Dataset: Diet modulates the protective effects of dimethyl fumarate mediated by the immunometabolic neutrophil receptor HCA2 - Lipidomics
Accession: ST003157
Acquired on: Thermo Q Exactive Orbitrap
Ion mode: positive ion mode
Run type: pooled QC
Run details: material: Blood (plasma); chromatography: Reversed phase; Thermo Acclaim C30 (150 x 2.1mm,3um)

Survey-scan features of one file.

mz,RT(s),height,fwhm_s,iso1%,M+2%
1587.2155,776,5.2e6,17,136,-
1193.4118,776,5.1e6,17,116,-
2398.8460,776,3.7e6,11,-,-
2398.3384,776,3.5e6,11,78,-
613.5561,776,3.1e6,14,48,-
1603.6915,776,2.6e6,14,-,-
619.5291,776,2.3e6,14,-,-
2025.9992,776,2.3e6,17,241,-
2003.5307,776,2.2e6,14,241,-
1981.0114,776,1.9e6,14,178,-
966.6965,776,1.8e6,14,-,-
751.5263,776,1.6e6,33,43,-
1597.1888,776,1.6e6,26,-,-
1547.2542,776,1.5e6,14,-,-
1979.4987,776,1.3e6,14,-,-
810.5184,776,1.2e6,30,-,-
1548.1808,776,1.0e6,23,-,-
2035.5087,776,9.9e5,14,135,-
788.0345,776,9.3e5,18,-,-
780.5905,776,8.6e5,26,-,-
1243.8777,776,7.9e5,19,-,-
826.6308,779,9.6e6,23,52,12
1215.9314,779,4.4e6,16,151,-
1609.7354,779,4.0e6,16,227,-
799.6080,779,3.5e6,19,78,-
1632.2020,779,3.0e6,19,200,-
990.7057,779,2.2e6,10,58,39
788.7582,779,2.2e6,19,37,-
2038.0351,779,2.0e6,10,168,-
770.5709,779,2.0e6,12,-,-
1640.7030,779,1.5e6,12,86,-
1643.7274,779,1.5e6,12,195,-
1627.6864,779,1.4e6,10,-,-
788.8630,779,1.3e6,23,-,-
1678.7251,779,1.1e6,12,-,-
2023.5001,779,9.4e5,16,-,-
1568.1895,779,9.0e5,23,-,-
801.1127,779,7.5e5,16,-,-
1638.2388,779,7.4e5,32,146,-
1621.2611,783,1.0e7,20,113,57
1666.1945,783,6.2e6,23,108,68
811.1000,783,3.4e6,30,-,-
1238.3972,783,2.8e6,23,206,-
1666.6938,783,2.2e6,20,308,-
1249.9237,783,2.0e6,16,155,-
1641.1948,783,1.5e6,27,-,-
742.6100,783,1.5e6,29,53,-
1272.3888,783,1.4e6,23,127,-
1735.1869,783,1.1e6,13,-,-
2033.9994,783,1.1e6,14,105,97
1652.2405,783,8.0e5,25,-,-
1283.9165,783,7.0e5,13,222,-
788.3912,783,5.8e5,23,-,-
1233.8805,783,5.8e5,23,158,-
822.1255,786,1.3e6,9,-,-
1306.8877,786,1.2e6,23,87,-
1246.8940,786,8.3e5,19,96,-
864.6480,789,8.5e6,19,52,17
895.5767,789,3.0e6,19,42,10
946.5739,789,2.6e6,22,59,-
901.6376,789,1.7e6,19,53,-
1014.5626,789,1.3e6,22,54,-
892.6032,789,1.3e6,19,58,-
868.5561,789,1.1e6,22,68,40
848.6140,789,6.8e5,24,85,-
734.6062,789,6.6e5,19,55,-
803.6624,789,4.8e5,16,-,-
963.5658,789,4.1e5,16,-,-
1252.4139,789,3.1e5,19,-,-
795.6089,789,3.1e5,24,-,-
1177.5809,789,2.9e5,16,-,-
1480.1410,792,1.5e6,12,-,-
686.5737,792,1.5e6,16,41,-
1592.2481,792,1.3e6,10,96,-
764.6416,792,1.2e6,13,38,-
886.6286,792,1.1e6,16,-,-
984.7073,792,1.0e6,12,-,-
1082.5484,792,7.8e5,19,-,-
602.5876,792,4.8e5,13,-,-
1692.2084,792,3.7e5,16,-,-
902.5879,792,3.2e5,35,-,-
1096.5672,792,3.1e5,19,50,-
1028.5777,792,3.0e5,13,-,-
804.6317,795,2.4e6,16,46,13
691.5287,795,2.2e6,16,49,-
1482.9060,795,1.4e6,13,88,54
782.6542,795,9.6e5,13,49,-
929.7333,795,9.5e5,13,-,-
1650.2316,795,8.5e5,13,84,-
1595.2525,795,8.3e5,13,-,-
1499.9326,795,6.9e5,13,74,-
1505.8911,795,6.4e5,13,-,-
1455.1352,795,6.1e5,13,88,-
1519.1883,795,5.2e5,13,-,-
1190.7971,795,4.6e5,13,-,-
1648.2114,795,4.5e5,15,-,-
663.5756,795,4.1e5,29,-,-
1540.1705,795,3.4e5,13,-,-
822.6363,798,9.3e6,22,50,-
860.6145,798,8.4e6,15,54,24
730.5759,798,6.5e6,13,44,11
904.6021,798,5.1e6,22,53,15
698.2561,798,2.8e6,12,66,43
589.5562,798,2.3e6,13,41,-
844.6192,798,2.3e6,18,43,-
1628.2526,798,1.1e6,16,63,-
928.6028,798,1.0e6,18,55,-
752.5584,798,1.0e6,15,52,-
852.5900,798,9.8e5,18,51,-
800.5595,798,7.4e5,12,37,-
774.5416,798,5.5e5,13,-,-
760.6222,798,5.0e5,26,63,-
894.5709,798,4.7e5,44,-,-
918.6182,798,4.6e5,22,-,-
570.5480,802,1.3e7,15,37,9
807.6362,802,1.2e7,18,50,13
605.5853,802,7.0e6,15,36,8
1398.1508,802,6.0e6,12,96,42
778.5772,802,4.2e6,15,58,-
1424.1655,802,3.2e6,12,90,41
778.6192,802,3.1e6,15,50,-
641.5126,802,2.1e6,20,-,-
738.6253,802,2.0e6,12,45,-
756.6365,802,1.4e6,12,59,-
875.6240,802,1.3e6,18,51,-
346.3332,802,9.9e5,9,-,-
972.5911,802,9.7e5,18,52,-
1395.1884,802,9.1e5,12,92,-
569.5416,802,8.7e5,15,-,-
921.5930,802,7.9e5,24,57,-
299.2581,802,7.2e5,12,-,-
968.7122,802,7.0e5,15,-,-
1448.1653,802,5.9e5,12,106,-
576.5716,802,5.4e5,12,-,-
678.5283,802,5.1e5,12,52,-
1421.2066,802,4.2e5,12,-,-
833.5890,802,4.2e5,30,-,-
943.6131,802,3.9e5,17,-,-
1229.0628,802,3.9e5,9,-,-
772.5871,802,3.9e5,18,59,-
1011.5999,802,3.3e5,15,-,-
822.5396,802,3.2e5,15,-,-
774.6012,802,2.9e5,24,-,-
610.5925,802,2.8e5,20,-,-
746.5716,805,5.8e6,14,45,11
798.6383,805,5.3e6,21,53,10
609.5344,805,3.3e6,12,-,-
780.6287,805,1.8e6,21,-,-
1197.0870,805,1.7e6,12,-,-
626.5145,805,1.6e6,12,35,-
768.5537,805,1.2e6,14,46,-
821.6227,805,7.3e5,17,-,-
780.5540,805,4.9e5,58,67,-
604.5786,805,4.2e5,12,-,-
900.6854,805,4.0e5,17,62,-
858.6002,805,3.2e5,26,-,-
633.6164,805,3.1e5,12,-,-
804.5539,805,3.1e5,23,-,-
843.6580,805,2.7e5,15,-,-
667.5287,807,2.8e6,19,49,10
605.5518,807,2.4e6,14,43,-
890.6652,807,1.1e6,18,66,18
603.4971,807,6.3e5,15,39,-
837.6833,807,6.3e5,18,-,-
662.5737,807,5.8e5,31,-,-
1255.0788,807,3.3e5,11,-,-
645.5464,807,3.1e5,21,-,-
858.5229,807,3.0e5,13,-,-
791.5410,807,2.8e5,13,-,-
926.5111,807,2.5e5,11,-,-
824.6524,810,5.4e6,24,54,12
1470.9079,810,8.7e5,11,88,41
641.5882,810,6.7e5,14,51,-
1492.8894,810,5.0e5,14,77,50
1487.9355,810,3.5e5,14,-,-
1458.9078,810,3.4e5,14,83,37
792.5916,810,3.2e5,14,58,-
1480.8894,810,2.4e5,11,70,-
942.6969,812,1.6e6,14,62,21
1337.8704,812,3.8e5,16,89,-
1359.8534,812,3.2e5,13,70,-
964.6788,812,2.7e5,11,-,-
830.6491,814,5.4e6,13,54,16
790.6575,814,1.4e6,11,56,16
808.6695,814,1.4e6,8,49,14
776.6195,814,1.3e6,23,-,-
628.6043,814,9.2e5,13,44,-
548.5053,814,5.0e5,12,36,-
1496.9240,814,4.3e5,13,84,35
627.5374,814,3.1e5,31,-,-
872.6538,816,1.9e6,20,60,-
850.6693,816,1.8e6,20,-,-
629.5133,816,7.7e5,12,43,-
553.4606,816,3.8e5,10,39,-
788.6779,816,3.5e5,10,-,-
894.6386,816,3.3e5,17,46,-
569.4346,816,2.9e5,10,41,-
765.5623,821,6.3e5,13,-,-
766.5727,821,5.4e5,13,33,-
990.7470,821,3.4e5,13,62,-
